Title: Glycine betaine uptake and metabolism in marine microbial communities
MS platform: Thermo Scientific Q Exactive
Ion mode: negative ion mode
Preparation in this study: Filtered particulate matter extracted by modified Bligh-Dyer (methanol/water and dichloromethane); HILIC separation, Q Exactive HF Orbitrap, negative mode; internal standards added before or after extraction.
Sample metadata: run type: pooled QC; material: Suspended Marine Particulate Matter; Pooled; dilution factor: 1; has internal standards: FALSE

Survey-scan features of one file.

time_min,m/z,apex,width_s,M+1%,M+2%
12.07,171.067,6.5e5,4,-,-
12.07,122.035,6.3e5,5,-,-
12.07,157.051,6.3e5,3,-,-
12.07,118.040,6.0e5,4,-,-
12.07,82.029,6.0e5,4,-,-
12.07,134.035,5.9e5,4,-,-
12.07,121.051,5.4e5,5,-,-
12.07,95.024,5.4e5,4,-,-
12.07,186.078,5.3e5,9,-,-
12.07,159.067,5.1e5,8,-,-
12.07,133.051,4.9e5,4,-,-
12.07,175.062,4.6e5,6,-,-
12.07,123.055,4.6e5,10,-,-
12.07,189.078,4.3e5,8,-,-
12.07,82.040,4.2e5,4,-,-
12.07,81.045,4.2e5,9,-,-
12.07,147.067,3.7e5,16,-,-
12.07,90.009,3.7e5,8,-,-
12.07,138.066,3.5e5,25,-,-
12.07,110.035,3.1e5,15,-,-
12.07,160.051,2.7e5,5,-,-
12.07,139.031,2.6e5,9,-,-
12.07,108.019,2.4e5,10,-,-
12.07,74.024,2.3e5,20,-,-
12.07,114.018,1.5e5,25,-,-
12.08,346.056,1.4e5,12,-,-
12.08,146.024,1.1e5,9,-,-
12.12,75.993,1.7e5,24,-,-
12.13,206.952,9.1e4,8,-,-
12.16,61.027,3.2e5,26,-,-
12.16,80.916,1.5e5,28,-,-
12.18,60.967,4.0e5,26,-,-
12.18,339.037,1.9e5,8,-,-
12.18,129.091,1.3e5,10,-,-
12.20,102.055,4.5e5,6,-,-
12.20,108.039,1.2e5,8,-,-
12.21,61.004,6.4e5,6,-,-
12.21,61.002,4.9e5,5,-,-
12.21,208.020,1.7e5,13,-,-
12.21,88.003,1.6e5,14,-,-
12.21,256.237,1.2e5,10,-,-
12.23,122.035,6.0e5,6,-,-
12.23,163.062,5.3e5,7,-,-
12.23,107.024,3.8e5,8,-,-
12.23,162.067,2.9e5,7,-,-
12.23,99.019,2.4e5,5,-,-
12.23,60.979,2.2e5,9,-,-
12.23,125.035,1.7e5,8,-,-
12.23,291.991,1.6e5,10,-,-
12.23,307.968,1.1e5,11,-,-
12.24,168.027,5.6e5,14,-,-
12.24,186.025,3.1e5,14,-,-
12.24,161.045,2.8e5,13,-,-
12.24,315.081,1.4e5,5,-,-
12.24,273.993,1.3e5,11,-,-
12.26,102.055,4.7e5,8,-,-
12.26,299.987,1.1e5,5,-,-
12.28,128.034,5.0e5,13,-,-
12.28,202.003,2.6e5,13,-,-
12.29,226.018,2.7e5,15,-,-
12.29,194.996,1.7e5,10,-,-
12.31,210.059,1.6e5,77,-,-
12.31,114.019,1.2e5,18,-,-
12.32,193.072,2.0e5,8,-,-
12.32,61.010,1.5e5,33,-,-
12.34,187.062,1.3e5,7,-,-
12.34,199.170,8.2e4,14,-,-
12.36,173.083,1.1e5,6,-,-
12.36,92.050,1.1e5,7,-,-
12.37,214.048,3.8e5,12,-,-
12.39,166.957,7.9e4,6,-,-
12.40,148.051,4.3e5,16,-,-
12.40,175.062,2.8e5,13,-,-
12.40,190.073,1.6e5,6,-,-
12.40,144.056,1.5e5,8,-,-
12.40,146.035,1.4e5,10,-,-
12.40,154.011,1.1e5,6,-,-
12.40,191.093,9.8e4,6,-,-
12.40,141.001,9.5e4,11,-,-
12.42,121.051,4.0e5,25,-,-
12.42,65.997,1.9e5,6,-,-
12.42,198.078,1.8e5,17,-,-
12.44,132.029,3.8e5,12,-,-
12.44,93.033,2.6e5,39,-,-
12.44,129.091,1.3e5,8,-,-
12.44,112.998,1.3e5,24,-,-
12.45,222.915,4.2e5,21,-,-
12.45,256.891,1.6e5,19,-,-
12.45,253.903,1.4e5,12,-,-
12.47,262.908,1.8e5,25,-,-
12.47,237.125,1.4e5,10,-,-
12.47,85.028,1.2e5,7,-,-
12.47,272.925,1.2e5,13,-,-
12.47,203.929,1.2e5,9,-,-
12.48,131.035,5.2e5,7,-,-
12.48,124.051,2.1e5,16,-,-
12.48,105.935,1.3e5,25,-,-
12.50,116.933,1.2e5,15,-,-
12.52,99.019,2.1e5,11,-,-
12.52,211.917,1.0e5,11,-,-
